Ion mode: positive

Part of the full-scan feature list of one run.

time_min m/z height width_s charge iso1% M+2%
7.27 112.018 2.9e1 20 - - -
7.28 169.979 1.6e1 4 - - -
7.29 130.968 5.8e1 4 - - -
7.30 113.968 5.7e1 27 - - -
7.33 331.068 2.7e1 5 - - -
7.35 528.114 6.7e1 10 - - -
7.36 128.954 5.0e1 32 - - -
7.37 182.982 1.5e1 4 - - -
7.37 186.953 4.7e1 5 - - -
7.37 130.011 2.3e1 17 - - -
7.38 110.022 2.5e1 23 - - -
7.39 141.959 3.9e1 5 - - -
7.44 154.989 1.6e1 4 - - -
7.47 401.154 2.5e1 5 - - -
7.47 396.197 2.3e1 3 1 35 -
7.47 111.985 2.7e1 10 - - -
7.48 285.051 2.3e1 4 - - -
7.49 115.968 1.9e1 14 - - -
7.52 159.120 3.1e1 3 - - -
7.53 376.287 5.1e1 8 - - -
7.53 685.385 4.2e1 4 - - -
7.53 718.348 3.9e1 4 - - -
7.53 683.413 3.8e1 3 - - -
7.53 616.258 1.4e1 6 - - -
7.53 369.183 3.3e1 4 - - -
7.54 238.056 2.9e1 4 - - -
7.55 387.148 5.0e1 5 - - -
7.56 323.067 5.4e1 11 - - -
7.56 278.212 3.9e1 5 - - -
7.56 324.073 2.4e1 3 - - -
7.56 123.121 1.9e1 7 - - -
7.57 615.253 4.1e1 6 - - -
7.57 323.073 3.5e1 4 - - -
7.57 510.149 3.3e1 4 - - -
7.57 112.017 2.9e1 5 - - -
7.57 148.125 1.4e1 10 - - -
7.58 613.250 8.0e1 6 - - -
7.58 123.117 2.1e1 8 - - -
7.58 107.091 1.4e1 6 - - -
7.58 583.302 2.9e1 9 - - -
